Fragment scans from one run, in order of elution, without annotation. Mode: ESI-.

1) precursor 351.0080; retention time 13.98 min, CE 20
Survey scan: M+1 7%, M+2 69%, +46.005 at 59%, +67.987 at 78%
116.928 18
175.936 11
181.024 13
198.999 15
202.993 13
207.023 20
226.993 58
246.999 100
267.006 37
274.908 13
290.987 13
351.006 20

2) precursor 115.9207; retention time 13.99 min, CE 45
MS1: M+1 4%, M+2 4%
83.931 4
99.925 100
115.920 7

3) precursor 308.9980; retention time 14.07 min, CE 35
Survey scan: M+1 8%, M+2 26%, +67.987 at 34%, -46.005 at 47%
54.914 3
69.933 3
71.907 3
82.071 3
89.071 3
96.960 29
130.167 3
135.005 4
152.996 4
154.992 6
178.993 3
204.989 100
224.995 14
228.990 6
240.989 5
248.996 3
255.209 3
268.983 7
285.832 4
288.990 4
298.942 3

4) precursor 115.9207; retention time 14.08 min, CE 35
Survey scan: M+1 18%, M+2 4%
99.925 100
115.920 24

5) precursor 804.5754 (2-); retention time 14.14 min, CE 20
255.232 3
281.248 3
744.553 100
745.557 15
804.575 17

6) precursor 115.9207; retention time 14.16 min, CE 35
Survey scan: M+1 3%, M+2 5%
99.925 100
115.920 24

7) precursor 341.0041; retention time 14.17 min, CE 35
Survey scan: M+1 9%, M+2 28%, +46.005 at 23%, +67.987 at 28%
57.034 5
59.014 5
73.029 4
87.009 4
92.996 5
97.065 3
102.933 13
116.928 5
116.995 4
118.894 5
130.111 3
130.939 4
146.923 5
146.938 3
162.883 3
194.987 5
216.989 100
232.983 4
236.995 43
240.990 5
254.986 7
280.984 3
300.990 3

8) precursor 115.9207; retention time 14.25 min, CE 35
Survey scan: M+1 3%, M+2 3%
99.925 100
115.920 23

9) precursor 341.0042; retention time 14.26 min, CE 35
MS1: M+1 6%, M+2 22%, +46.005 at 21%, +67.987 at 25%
57.034 3
59.014 5
68.996 4
87.009 3
92.995 3
102.933 12
102.949 4
112.985 4
116.928 3
118.895 4
121.113 3
130.939 4
146.923 6
146.938 3
162.884 3
180.990 5
186.998 3
192.989 4
214.993 5
216.989 100
232.984 4
236.995 34
252.990 4
254.985 7
257.001 3
260.997 3
280.984 5
300.991 4

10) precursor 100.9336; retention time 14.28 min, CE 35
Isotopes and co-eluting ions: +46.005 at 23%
41.003 10
57.034 20
83.931 100
100.933 64

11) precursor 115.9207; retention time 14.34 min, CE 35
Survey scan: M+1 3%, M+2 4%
99.925 100
115.920 24

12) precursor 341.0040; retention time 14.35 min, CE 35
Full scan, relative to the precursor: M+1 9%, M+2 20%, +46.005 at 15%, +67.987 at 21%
57.034 4
59.014 6
63.903 3
68.995 3
76.046 3
83.050 3
92.995 3
102.933 15
102.949 5
113.061 3
116.928 6
118.894 10
142.992 4
146.923 6
162.884 4
169.800 3
180.989 6
182.986 3
190.903 3
194.988 4
204.989 6
216.989 100
217.992 5
236.995 50
240.990 5
254.986 9
255.196 4
300.990 5

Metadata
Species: Homo sapiens
Mass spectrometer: Thermo Orbitrap Fusion Lumos Tribrid
Preparation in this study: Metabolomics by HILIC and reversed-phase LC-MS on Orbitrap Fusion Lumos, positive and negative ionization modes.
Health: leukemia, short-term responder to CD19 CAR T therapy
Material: CAR-T cells
Method: reversed-phase negative mode
Treatment: untreated control
Sample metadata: outcome: Short term responders
Study: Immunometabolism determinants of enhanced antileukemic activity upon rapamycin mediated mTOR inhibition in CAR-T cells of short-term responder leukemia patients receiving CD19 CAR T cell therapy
